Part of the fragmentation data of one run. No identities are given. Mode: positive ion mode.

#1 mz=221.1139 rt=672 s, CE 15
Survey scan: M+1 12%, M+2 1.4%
```text
129.8331(1000)
125.8271(623)
191.0649(618)
126.9197(582)
134.0791(568)
116.0940(566)
187.9160(538)
149.8354(469)
141.9453(378)
168.8743(352)
105.9211(343)
123.0346(323)
162.1747(323)
145.8199(314)
```

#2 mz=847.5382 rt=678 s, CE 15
```text
129.1031(1000)
827.7151(962)
120.0816(751)
825.8344(734)
110.0709(722)
819.5102(686)
836.5547(650)
780.9701(628)
778.6960(609)
136.0748(606)
828.0090(591)
810.0892(585)
822.3986(578)
820.6219(537)
```

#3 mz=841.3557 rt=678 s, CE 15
```text
160.9816(1000)
120.0816(921)
136.0754(773)
129.1046(723)
808.2366(711)
819.4441(677)
812.6008(612)
159.0917(609)
782.7375(566)
774.7281(527)
828.2166(510)
787.0284(502)
791.5536(499)
515.2596(462)
```

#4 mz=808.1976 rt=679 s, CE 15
```text
184.0717(1000)
800.8228(665)
110.0716(576)
184.0769(570)
129.1019(565)
763.1595(529)
756.0809(419)
731.8737(404)
741.0917(393)
804.2524(385)
544.2578(375)
136.0754(372)
750.4188(357)
754.8633(336)
```

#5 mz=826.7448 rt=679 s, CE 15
```text
129.1024(1000)
136.0743(820)
742.6647(719)
110.0720(646)
120.0818(514)
820.9285(449)
758.7670(444)
671.1257(417)
782.2723(370)
694.1859(367)
584.5155(351)
738.5876(338)
229.1209(304)
789.4183(301)
```

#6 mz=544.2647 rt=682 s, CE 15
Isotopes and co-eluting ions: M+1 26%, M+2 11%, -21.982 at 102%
```text
544.2656(1000)
526.2531(20)
```

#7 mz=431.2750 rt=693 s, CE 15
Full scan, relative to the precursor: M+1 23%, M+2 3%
```text
431.2750(1000)
180.5919(11)
194.9612(6)
```

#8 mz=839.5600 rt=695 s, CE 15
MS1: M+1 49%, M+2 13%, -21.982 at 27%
```text
110.0705(1000)
136.0778(774)
184.0719(577)
601.0235(539)
831.9284(502)
782.9551(497)
710.3987(488)
646.8215(470)
692.5203(456)
417.1822(440)
818.1374(438)
748.1383(410)
751.3804(401)
777.9385(396)
```

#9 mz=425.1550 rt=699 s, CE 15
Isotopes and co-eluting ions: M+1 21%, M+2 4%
```text
425.1548(1000)
119.0858(12)
133.1003(9)
159.1182(9)
131.0840(9)
145.1022(9)
173.1338(9)
401.1059(9)
117.0686(8)
157.1024(8)
305.1002(8)
101.0384(8)
171.1162(7)
384.1149(7)
```

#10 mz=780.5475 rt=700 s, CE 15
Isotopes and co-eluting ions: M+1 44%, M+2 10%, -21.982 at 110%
```text
184.0731(1000)
780.5467(809)
597.4824(429)
721.4714(374)
722.4789(136)
146.9817(125)
598.4880(104)
576.5026(94)
575.4953(91)
185.0789(76)
722.4629(60)
125.0005(56)
599.4921(53)
598.4735(53)
```

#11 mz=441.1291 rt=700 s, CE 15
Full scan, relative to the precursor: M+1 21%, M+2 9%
```text
145.1008(1000)
131.0860(866)
159.1186(842)
253.1960(786)
271.2031(722)
119.0872(694)
171.1174(611)
184.0754(566)
162.0248(522)
161.0976(484)
133.1024(470)
107.0859(417)
161.1321(411)
160.1220(400)
```

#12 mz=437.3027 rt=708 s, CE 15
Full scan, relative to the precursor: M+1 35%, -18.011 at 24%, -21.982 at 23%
```text
437.3021(1000)
187.1485(822)
145.1018(743)
119.0858(618)
159.1176(531)
185.1326(523)
157.1008(422)
133.1018(405)
131.0857(400)
105.0698(395)
173.1322(370)
171.1165(308)
107.0856(302)
143.0864(295)
```

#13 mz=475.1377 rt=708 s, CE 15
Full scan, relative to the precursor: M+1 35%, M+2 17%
```text
475.1385(1000)
165.0476(57)
119.0868(42)
451.7945(38)
157.1033(35)
286.1858(34)
120.0911(29)
105.0719(28)
184.1224(28)
175.1199(28)
187.1465(27)
183.1155(27)
162.1357(27)
227.1800(26)
```

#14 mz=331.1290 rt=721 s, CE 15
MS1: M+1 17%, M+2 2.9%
```text
194.9592(1000)
207.1201(174)
142.0786(146)
189.0782(139)
195.9582(128)
143.0835(110)
208.1331(110)
212.9667(107)
303.1690(106)
258.8896(104)
155.0835(101)
165.0715(97)
227.1512(95)
244.1056(91)
```

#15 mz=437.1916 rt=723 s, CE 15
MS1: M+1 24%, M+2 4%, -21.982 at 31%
```text
437.1911(1000)
196.9575(53)
194.9595(49)
195.9591(27)
178.9635(22)
131.0842(22)
180.9601(22)
303.1210(19)
105.0692(17)
179.9658(16)
133.0992(15)
198.9695(13)
213.9676(12)
181.9693(11)
```

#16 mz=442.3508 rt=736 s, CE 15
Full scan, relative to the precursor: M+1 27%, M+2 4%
```text
442.3451(1000)
411.1625(369)
119.0858(343)
159.1194(296)
165.0491(285)
105.0731(279)
142.0794(233)
171.1156(230)
143.0853(198)
231.1726(181)
232.0900(179)
184.0730(176)
230.2009(172)
424.2799(162)
```

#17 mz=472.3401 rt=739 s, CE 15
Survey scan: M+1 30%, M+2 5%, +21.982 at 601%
```text
472.3446(1000)
105.0703(960)
165.0504(790)
184.0740(761)
172.1237(753)
133.1014(716)
207.1949(716)
129.0697(613)
107.0886(611)
234.1121(583)
237.1640(583)
186.1401(576)
223.1472(546)
169.1019(509)
```

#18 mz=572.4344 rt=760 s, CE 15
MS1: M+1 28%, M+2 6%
```text
184.0735(1000)
185.0764(237)
104.1074(200)
125.0002(178)
105.1108(68)
553.3451(57)
186.0774(55)
166.0627(49)
554.3478(41)
```

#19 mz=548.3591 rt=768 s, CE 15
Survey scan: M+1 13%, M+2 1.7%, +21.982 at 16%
```text
184.0734(1000)
185.0769(274)
104.1074(202)
125.0003(162)
548.3600(143)
529.3461(98)
186.0773(71)
105.1107(61)
530.3505(42)
166.0630(38)
```

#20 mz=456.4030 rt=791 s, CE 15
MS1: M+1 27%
```text
165.0496(1000)
121.0663(847)
402.1696(781)
247.2022(715)
165.0951(666)
171.1195(633)
456.4096(604)
175.0186(534)
277.2167(518)
314.2746(518)
107.0852(510)
193.1254(485)
298.1404(460)
315.1802(459)
```

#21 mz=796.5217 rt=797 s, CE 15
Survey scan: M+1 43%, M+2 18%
```text
796.5187(1000)
737.4481(815)
796.5336(442)
184.0730(423)
738.4556(223)
739.4474(139)
738.4395(132)
613.4767(90)
613.4551(56)
736.4417(44)
162.9556(41)
739.4690(37)
614.4722(30)
575.5021(28)
```

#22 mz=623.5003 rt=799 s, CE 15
```text
341.3038(1000)
623.5005(261)
560.3317(238)
443.2509(204)
542.3290(185)
283.0165(180)
542.3141(130)
184.0741(128)
342.3067(127)
122.0610(122)
188.0926(89)
140.0716(86)
276.0637(59)
265.0081(48)
```

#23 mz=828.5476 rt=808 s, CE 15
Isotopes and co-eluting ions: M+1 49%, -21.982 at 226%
```text
828.5475(1000)
184.0735(954)
645.4821(740)
769.4747(433)
646.4861(375)
770.4769(219)
647.4893(91)
125.0002(70)
185.0764(65)
623.4998(65)
771.4838(59)
146.9819(57)
331.0982(52)
624.5048(41)
```

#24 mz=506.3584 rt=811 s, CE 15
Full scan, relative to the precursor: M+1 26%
```text
506.3582(1000)
163.0154(189)
124.9999(148)
447.2854(135)
166.0629(56)
311.2935(29)
184.0726(24)
181.0261(20)
106.9899(20)
137.0003(20)
448.2849(16)
448.2970(11)
367.3189(10)
164.0176(8)
```

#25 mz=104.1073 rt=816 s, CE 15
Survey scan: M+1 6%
```text
104.1052(1000)
104.3100(719)
```

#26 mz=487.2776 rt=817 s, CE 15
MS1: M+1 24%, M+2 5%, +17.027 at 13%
```text
487.2773(1000)
341.3037(204)
146.9829(59)
443.2491(31)
342.3035(22)
342.3116(19)
```

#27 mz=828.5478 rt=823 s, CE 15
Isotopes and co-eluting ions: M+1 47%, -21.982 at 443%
```text
645.4825(1000)
828.5474(867)
769.4742(492)
646.4864(461)
770.4777(241)
184.0735(106)
647.4900(98)
623.5007(94)
146.9821(75)
771.4805(55)
624.5037(46)
513.2348(32)
```

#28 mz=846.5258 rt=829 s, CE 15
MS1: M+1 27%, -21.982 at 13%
```text
846.5269(1000)
786.4513(686)
787.4514(613)
662.4743(173)
184.0730(167)
785.4469(151)
788.4639(147)
780.5465(136)
789.4782(127)
663.4851(73)
667.4683(72)
788.4421(71)
844.5262(70)
781.5462(58)
```

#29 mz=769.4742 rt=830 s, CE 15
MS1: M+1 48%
```text
645.4823(1000)
769.4739(563)
646.4855(472)
184.0729(156)
647.4894(110)
623.4995(86)
146.9820(84)
624.5035(52)
```

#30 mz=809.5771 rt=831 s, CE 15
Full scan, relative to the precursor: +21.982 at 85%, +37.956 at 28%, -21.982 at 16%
```text
184.0734(1000)
185.0764(136)
809.5765(84)
125.0001(62)
186.0780(49)
```

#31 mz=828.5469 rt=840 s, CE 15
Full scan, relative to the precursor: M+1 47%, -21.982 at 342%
```text
828.5467(1000)
645.4816(958)
769.4739(515)
646.4852(466)
770.4767(268)
184.0732(230)
647.4891(104)
623.5002(101)
146.9819(72)
771.4805(60)
624.5037(47)
513.2358(31)
```

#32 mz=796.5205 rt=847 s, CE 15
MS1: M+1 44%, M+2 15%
```text
184.0735(1000)
796.5214(681)
737.4484(357)
738.4485(110)
738.4631(77)
125.0003(68)
739.4478(62)
185.0762(55)
575.5035(41)
617.4510(41)
613.4534(36)
```

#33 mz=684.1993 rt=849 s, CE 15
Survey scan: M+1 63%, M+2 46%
```text
341.0168(1000)
429.0866(448)
221.0839(388)
355.0691(386)
342.0163(319)
207.0316(312)
266.9988(272)
281.0498(266)
147.0658(224)
430.0856(207)
343.0141(185)
324.9862(156)
400.9813(139)
356.0718(97)
```

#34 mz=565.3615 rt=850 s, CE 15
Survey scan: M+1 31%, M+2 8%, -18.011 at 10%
```text
565.3611(1000)
184.0743(252)
341.3054(217)
104.1068(153)
125.0007(142)
155.0112(127)
342.3095(112)
310.3106(88)
193.0189(82)
505.2554(70)
209.0974(69)
272.8187(63)
341.7982(59)
159.0797(56)
```

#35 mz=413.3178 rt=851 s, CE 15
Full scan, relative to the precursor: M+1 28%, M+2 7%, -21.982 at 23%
```text
326.9641(1000)
413.3160(804)
376.0947(434)
301.1351(350)
107.0526(327)
171.1185(327)
309.3003(316)
159.1141(304)
278.1469(288)
280.2688(282)
118.0632(271)
114.9746(265)
326.9724(259)
177.1695(242)
```

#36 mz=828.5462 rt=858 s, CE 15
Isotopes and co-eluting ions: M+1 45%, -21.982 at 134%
```text
828.5463(1000)
645.4819(999)
769.4733(535)
646.4855(469)
770.4770(269)
184.0733(160)
644.4697(130)
647.4901(101)
623.4991(95)
146.9819(84)
768.4618(60)
771.4800(58)
624.5037(50)
643.4662(33)
```

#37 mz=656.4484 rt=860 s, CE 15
```text
523.4681(1000)
135.0613(921)
307.2613(893)
641.2437(576)
283.2628(531)
198.9736(516)
641.2695(472)
383.2788(466)
474.3917(463)
509.1984(461)
397.2894(433)
411.3071(427)
598.3905(411)
479.2065(411)
```

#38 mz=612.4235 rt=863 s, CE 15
```text
499.2364(1000)
500.2365(367)
443.1722(328)
387.1091(324)
293.0711(284)
294.0753(142)
500.2474(141)
556.3067(137)
443.1854(119)
388.1079(111)
388.1195(96)
259.2061(80)
327.9724(78)
133.0842(78)
```

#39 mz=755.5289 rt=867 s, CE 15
```text
184.0735(1000)
125.0002(65)
185.0764(36)
755.5349(32)
```

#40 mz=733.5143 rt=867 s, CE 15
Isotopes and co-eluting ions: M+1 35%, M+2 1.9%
```text
184.0734(1000)
133.0858(472)
733.5229(348)
733.5068(342)
177.1110(210)
726.0000(162)
177.1159(132)
725.0002(104)
485.2020(102)
117.0904(85)
725.5001(83)
124.0817(82)
724.9834(79)
102.0684(71)
```

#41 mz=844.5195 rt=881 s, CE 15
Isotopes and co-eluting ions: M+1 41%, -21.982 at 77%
```text
844.5181(1000)
785.4454(586)
184.0733(464)
787.4670(439)
786.4466(310)
219.1743(252)
788.4687(233)
784.4406(223)
787.4487(192)
589.4820(115)
661.4694(95)
786.4642(83)
663.4725(66)
221.0845(64)
```

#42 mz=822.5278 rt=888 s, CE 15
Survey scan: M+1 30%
```text
822.5296(1000)
763.4551(587)
762.4504(573)
184.0732(572)
764.4584(236)
761.4539(92)
820.5303(61)
820.5109(57)
643.4587(55)
185.0767(55)
765.4754(54)
643.4733(49)
761.4348(48)
638.4651(47)
```

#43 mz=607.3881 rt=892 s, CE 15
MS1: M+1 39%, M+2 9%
```text
495.2638(1000)
327.0773(723)
439.2011(656)
383.1393(470)
496.2664(298)
551.3259(262)
440.2057(182)
328.0797(143)
552.3308(118)
384.1422(108)
607.3883(74)
251.0464(68)
497.2696(59)
```

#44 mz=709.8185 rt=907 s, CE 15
```text
439.3363(1000)
184.0720(478)
425.3211(393)
357.0821(380)
355.0716(379)
467.3662(352)
537.4837(329)
454.3600(291)
185.0748(276)
425.3284(268)
440.3381(246)
538.5006(233)
313.0231(225)
551.5051(215)
```

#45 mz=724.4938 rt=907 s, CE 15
```text
685.4308(1000)
685.4451(765)
686.4472(447)
686.4286(442)
184.0727(376)
685.4171(257)
542.4840(251)
666.4821(228)
179.0008(208)
724.4873(184)
600.5048(170)
543.4942(168)
451.3374(148)
687.4415(141)
```

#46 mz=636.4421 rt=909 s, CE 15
```text
283.2627(1000)
133.0861(743)
311.2928(577)
177.1117(505)
124.0812(427)
102.0672(321)
581.2440(158)
221.1330(151)
636.4490(145)
312.2912(140)
253.0165(139)
267.0356(126)
161.1184(122)
380.3153(120)
```

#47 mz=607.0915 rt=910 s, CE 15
```text
495.2617(1000)
327.0767(810)
133.0858(660)
439.2016(568)
496.2668(452)
383.1379(389)
102.0676(316)
177.1123(310)
440.2041(234)
551.3212(204)
328.0829(130)
551.3336(113)
384.1394(111)
221.1387(108)
```

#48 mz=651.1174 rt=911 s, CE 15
```text
519.1855(1000)
177.1128(841)
382.1685(775)
208.0315(712)
433.4049(650)
135.0644(637)
131.0816(587)
183.1241(587)
184.0668(587)
297.2881(580)
266.9995(575)
605.0690(575)
299.0681(538)
578.6356(538)
```

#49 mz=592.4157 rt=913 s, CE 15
```text
313.2717(1000)
283.0173(849)
310.3076(831)
433.2310(490)
283.0225(438)
102.0674(339)
133.0887(332)
415.2221(230)
565.4504(212)
309.3272(201)
282.2738(200)
478.0349(191)
311.3127(183)
221.0153(177)
```

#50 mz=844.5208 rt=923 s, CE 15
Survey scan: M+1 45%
```text
844.5213(1000)
785.4473(641)
786.4515(338)
787.4571(213)
184.0729(151)
661.4578(96)
662.4638(50)
788.4636(43)
661.4772(33)
162.9562(27)
```

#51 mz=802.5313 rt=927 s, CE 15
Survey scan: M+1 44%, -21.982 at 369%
```text
802.5314(1000)
619.4667(951)
184.0735(892)
743.4578(482)
621.4810(456)
620.4700(421)
745.4706(283)
744.4614(245)
622.4843(124)
146.9821(117)
746.4772(91)
313.2729(88)
597.4846(82)
125.0002(67)
```

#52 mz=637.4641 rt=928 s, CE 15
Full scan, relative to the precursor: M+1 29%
```text
461.1967(1000)
501.1768(343)
286.9918(332)
457.2702(283)
298.9961(277)
463.2188(265)
339.2896(234)
176.9910(231)
184.0770(204)
629.4438(199)
198.9747(192)
555.2545(182)
176.9966(178)
435.1272(175)
```

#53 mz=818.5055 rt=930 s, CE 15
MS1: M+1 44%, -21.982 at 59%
```text
818.5049(1000)
759.4327(646)
184.0734(370)
760.4347(332)
761.4434(299)
635.4465(67)
762.4468(63)
162.9563(35)
762.4628(35)
124.9996(28)
637.4689(24)
635.4297(24)
637.4539(24)
185.0756(23)
```

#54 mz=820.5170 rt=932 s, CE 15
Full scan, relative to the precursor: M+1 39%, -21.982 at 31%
```text
820.5176(1000)
761.4431(683)
184.0732(625)
760.4341(276)
763.4606(269)
762.4540(208)
754.5310(145)
760.4485(94)
764.4706(85)
762.4313(81)
571.4700(59)
636.4438(57)
185.0773(54)
818.5046(51)
```

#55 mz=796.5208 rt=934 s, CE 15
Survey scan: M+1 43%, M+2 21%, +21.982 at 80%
```text
796.5211(1000)
737.4479(659)
738.4518(248)
184.0733(119)
739.4521(115)
736.4391(39)
162.9559(32)
739.4711(31)
740.4593(28)
575.5058(27)
614.4666(24)
613.4586(24)
575.4932(20)
```

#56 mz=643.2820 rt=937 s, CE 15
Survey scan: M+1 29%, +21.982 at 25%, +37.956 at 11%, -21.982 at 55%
```text
643.2816(1000)
463.2190(593)
283.0185(432)
465.2326(233)
265.0074(165)
286.9891(141)
464.2222(134)
547.3546(115)
481.2313(86)
401.2646(80)
261.1268(79)
176.9930(59)
625.2693(52)
361.2701(45)
```

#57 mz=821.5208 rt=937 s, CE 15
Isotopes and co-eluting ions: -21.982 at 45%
```text
184.0728(1000)
763.4623(449)
821.5256(330)
761.4512(234)
762.4443(188)
765.4730(142)
761.4340(119)
764.4696(118)
754.5389(93)
755.5346(78)
754.5222(76)
762.4630(70)
764.4518(53)
125.0020(53)
```

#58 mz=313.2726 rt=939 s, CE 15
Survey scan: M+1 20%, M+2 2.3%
```text
158.8893(1000)
313.2740(886)
114.8990(426)
155.0099(359)
154.9037(286)
189.0202(216)
127.8854(213)
190.9008(209)
158.8964(197)
160.8853(195)
112.8997(188)
294.9811(164)
135.1173(161)
106.0529(157)
```

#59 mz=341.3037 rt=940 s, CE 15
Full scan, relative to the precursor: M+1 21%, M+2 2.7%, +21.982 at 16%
```text
341.3022(1000)
136.9331(546)
118.9212(291)
240.2370(231)
140.1154(158)
316.9984(131)
303.2183(130)
201.9930(129)
147.1159(126)
316.9855(123)
174.9442(115)
282.1895(109)
282.8348(109)
173.1517(107)
```

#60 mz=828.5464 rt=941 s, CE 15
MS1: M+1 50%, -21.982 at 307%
```text
645.4825(1000)
828.5433(738)
646.4869(493)
769.4738(462)
647.4932(291)
184.0736(290)
771.4845(161)
770.4811(149)
647.5057(120)
146.9825(96)
648.5020(86)
623.4988(74)
770.4647(66)
625.5132(44)
```

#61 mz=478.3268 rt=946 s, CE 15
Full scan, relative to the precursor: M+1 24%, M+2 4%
```text
478.3236(1000)
136.9306(715)
343.1994(633)
343.1906(509)
341.3011(474)
136.9337(368)
118.9199(327)
166.0618(294)
246.9686(281)
192.9543(279)
419.2491(246)
462.2658(239)
181.0258(238)
419.2580(221)
```

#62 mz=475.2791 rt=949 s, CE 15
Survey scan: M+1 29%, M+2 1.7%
```text
155.0116(1000)
339.2905(860)
136.9984(664)
475.2767(653)
136.9320(375)
339.2828(358)
163.0161(353)
192.9531(318)
137.0034(302)
343.0719(269)
118.9208(265)
138.0027(258)
118.9249(258)
214.9179(247)
```

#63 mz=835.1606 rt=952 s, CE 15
```text
129.1023(1000)
110.0713(906)
821.5227(873)
120.0817(839)
184.0728(823)
833.0636(581)
827.1229(519)
671.8255(467)
805.8452(447)
817.9837(435)
800.7228(417)
833.5212(413)
779.1396(410)
823.6812(404)
```

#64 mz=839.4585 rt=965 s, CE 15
```text
129.1024(1000)
110.0712(786)
823.3748(778)
827.8395(692)
130.0495(578)
832.5650(570)
833.1164(533)
797.7408(453)
823.7697(447)
818.4652(422)
827.0208(422)
772.3979(410)
141.0987(396)
816.4714(396)
```

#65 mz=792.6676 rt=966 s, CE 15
```text
120.0811(1000)
129.1031(950)
110.0716(879)
772.3246(711)
784.8900(594)
674.3555(519)
530.0009(481)
614.9719(474)
736.5475(471)
767.1057(449)
621.5128(430)
673.4763(395)
753.6384(395)
136.0746(386)
```

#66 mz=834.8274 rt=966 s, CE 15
```text
129.1013(1000)
110.0723(961)
674.0518(779)
794.6434(641)
761.7083(619)
120.0794(583)
791.3939(557)
803.9861(557)
640.3345(542)
819.7252(510)
645.6212(495)
826.9216(488)
820.6660(415)
751.3871(404)
```

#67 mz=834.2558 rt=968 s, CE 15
```text
830.0211(1000)
780.5586(891)
788.7769(732)
802.1840(716)
785.0308(640)
115.8789(600)
828.7327(598)
803.8591(579)
818.9521(565)
824.4118(546)
811.1227(544)
823.3918(520)
771.5258(495)
832.4135(466)
```

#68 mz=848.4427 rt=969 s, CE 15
```text
129.1021(1000)
110.0701(959)
846.9264(924)
830.4701(794)
786.3478(657)
504.0055(566)
824.8176(559)
811.7032(548)
612.2290(534)
715.3555(524)
811.9985(502)
806.3824(492)
776.5211(450)
831.9055(446)
```

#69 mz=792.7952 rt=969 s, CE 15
```text
120.0826(1000)
110.0713(939)
748.2829(492)
465.2389(437)
682.3364(410)
739.8627(382)
779.6957(343)
676.9968(331)
721.8618(323)
790.5629(323)
617.9071(315)
525.2607(303)
555.2879(303)
136.0770(284)
```

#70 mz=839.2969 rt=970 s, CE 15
```text
129.1024(1000)
832.6486(687)
700.6231(642)
702.1069(539)
784.5411(539)
818.2463(510)
810.8719(494)
823.3935(473)
130.0504(448)
748.6657(436)
785.1595(432)
110.0704(403)
450.2420(386)
240.1335(383)
```

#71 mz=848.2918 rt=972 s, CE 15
```text
810.9050(1000)
774.1712(502)
808.8768(502)
449.7792(498)
762.0967(483)
821.2248(448)
823.9612(439)
800.0556(410)
734.0016(381)
806.3368(372)
762.2632(352)
810.9244(347)
844.5748(333)
766.6588(314)
```

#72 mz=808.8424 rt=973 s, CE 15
```text
752.8093(1000)
625.6924(746)
806.2663(711)
769.8124(694)
726.9200(659)
781.1475(584)
754.4652(526)
756.1138(503)
309.1595(491)
795.0016(486)
184.0699(446)
648.9907(416)
716.0192(416)
625.9756(405)
```

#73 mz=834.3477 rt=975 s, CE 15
```text
654.3639(1000)
610.8722(888)
647.5329(864)
806.6162(848)
129.1073(616)
829.7050(608)
205.0963(536)
129.1015(496)
233.1841(480)
760.3951(480)
507.2200(472)
711.0458(464)
707.1116(456)
722.6959(456)
```

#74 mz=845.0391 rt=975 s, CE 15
```text
639.6640(1000)
642.1108(676)
792.7594(507)
381.1913(500)
110.0706(493)
665.5751(399)
726.3927(392)
621.0616(378)
773.1543(365)
209.1410(358)
791.9714(358)
502.7359(344)
237.1388(329)
386.7535(324)
```

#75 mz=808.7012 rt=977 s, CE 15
```text
184.0755(1000)
312.8425(874)
308.8377(719)
677.5262(711)
237.1387(674)
102.8639(578)
595.2401(578)
799.6893(541)
110.0718(526)
800.8722(526)
389.0691(497)
420.8742(497)
201.0880(467)
699.3342(452)
```

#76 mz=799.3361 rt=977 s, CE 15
```text
781.7218(1000)
551.8951(804)
705.5917(804)
761.4330(727)
423.6758(650)
752.3698(608)
788.1484(560)
154.0893(545)
782.3729(539)
489.2710(503)
582.9105(497)
538.7513(455)
387.2409(441)
764.9870(434)
```

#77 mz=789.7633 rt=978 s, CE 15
```text
649.7593(1000)
722.5635(984)
470.7096(667)
444.2209(553)
252.1729(528)
571.9932(496)
696.9355(463)
655.3792(423)
606.7791(390)
419.1856(382)
442.7483(382)
624.6257(366)
750.7259(366)
593.6660(342)
```

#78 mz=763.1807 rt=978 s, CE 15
```text
679.1202(1000)
484.7849(941)
758.5099(859)
706.1255(741)
741.8903(659)
531.9780(647)
542.1553(588)
739.8175(577)
732.3590(565)
221.0252(553)
694.3400(518)
535.2645(494)
634.1282(482)
651.2921(482)
```

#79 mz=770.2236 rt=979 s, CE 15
```text
736.5586(1000)
724.3409(855)
633.0186(745)
595.2437(567)
689.7839(544)
671.5166(511)
335.1762(500)
435.1802(500)
352.7054(478)
365.1576(456)
269.1276(433)
749.0186(422)
687.9655(411)
310.1194(400)
```

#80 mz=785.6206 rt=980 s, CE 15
```text
435.1562(1000)
121.0968(978)
250.0923(910)
384.1853(899)
484.3996(854)
767.7243(854)
228.1553(652)
678.7743(584)
199.7989(540)
646.7224(540)
683.3358(528)
699.6758(528)
254.1108(517)
691.2137(517)
```

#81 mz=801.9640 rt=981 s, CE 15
```text
743.8395(1000)
610.6776(882)
732.9430(831)
779.1274(818)
327.1049(703)
479.9397(537)
571.3187(524)
685.0822(511)
123.0552(499)
184.0682(473)
612.7587(460)
463.2829(448)
612.1151(448)
768.0453(448)
```

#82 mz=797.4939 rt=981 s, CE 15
```text
751.3951(1000)
685.5386(811)
609.0831(629)
646.6962(586)
648.2699(517)
688.6318(517)
461.1710(491)
550.6197(457)
232.1314(440)
728.6899(440)
642.4709(405)
396.6821(345)
710.6926(328)
385.2114(310)
```

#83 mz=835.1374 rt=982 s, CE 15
```text
221.9902(1000)
721.5058(812)
788.8893(792)
766.3564(535)
679.3138(475)
686.6105(465)
546.6136(456)
168.1124(446)
355.1393(446)
817.5529(436)
665.6041(426)
507.2342(396)
513.2819(366)
826.4147(366)
```

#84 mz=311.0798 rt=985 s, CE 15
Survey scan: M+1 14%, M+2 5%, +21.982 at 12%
```text
210.8740(1000)
209.8747(753)
250.8987(459)
211.8712(426)
209.8661(389)
233.8579(310)
192.8696(300)
108.0467(297)
251.9005(280)
227.8833(237)
210.8680(214)
187.8291(204)
277.0671(152)
201.9210(137)
```

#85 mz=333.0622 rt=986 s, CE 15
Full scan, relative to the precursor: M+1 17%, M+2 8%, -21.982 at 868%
```text
249.8294(1000)
204.8357(832)
233.8427(521)
232.8298(500)
187.8392(435)
187.8324(405)
132.9005(383)
251.8361(356)
237.8502(322)
230.8526(309)
233.8345(309)
187.8685(295)
233.8239(294)
146.9328(289)
```

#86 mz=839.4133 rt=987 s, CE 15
```text
677.1509(1000)
657.8748(906)
292.0622(753)
418.1801(729)
733.8137(682)
713.8494(577)
804.0164(553)
760.2488(506)
282.2557(482)
778.7285(452)
802.0798(447)
723.1805(435)
557.2123(412)
747.8657(412)
```

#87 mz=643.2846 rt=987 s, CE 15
```text
643.2857(1000)
410.7343(830)
579.6639(566)
508.0939(528)
283.0174(453)
119.0372(406)
120.0792(387)
209.1266(387)
579.8530(387)
300.6939(377)
541.0242(377)
498.4841(368)
406.7097(340)
462.6903(340)
```

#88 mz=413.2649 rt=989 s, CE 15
```text
276.7633(1000)
355.8068(567)
265.8012(503)
260.7675(502)
265.8100(431)
308.8008(379)
398.7870(315)
338.1565(309)
355.7986(286)
413.2608(276)
283.8222(269)
236.9450(257)
276.7700(248)
306.7850(245)
```

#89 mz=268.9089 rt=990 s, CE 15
```text
129.0730(1000)
233.8580(750)
130.8891(661)
112.9035(554)
199.9288(554)
132.9052(447)
187.8531(357)
245.8921(339)
183.0731(303)
128.8955(286)
129.9060(286)
144.8673(286)
153.8828(286)
156.8891(286)
```

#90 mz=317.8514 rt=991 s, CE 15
```text
172.8644(1000)
171.8572(649)
236.8814(562)
239.8524(486)
156.8891(448)
174.9026(448)
276.8981(448)
218.8632(400)
219.8663(333)
252.8744(333)
258.8689(324)
212.8740(314)
215.9211(314)
120.9561(305)
```

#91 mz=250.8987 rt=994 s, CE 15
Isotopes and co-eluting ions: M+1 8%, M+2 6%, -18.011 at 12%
```text
114.0181(1000)
151.9194(569)
132.9015(419)
123.9831(375)
150.9142(375)
132.9061(373)
186.9323(347)
187.8333(347)
149.9085(333)
152.9079(319)
133.9134(306)
171.8641(278)
185.9290(278)
189.8715(278)
```

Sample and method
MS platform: Waters SYNAPT G2-S
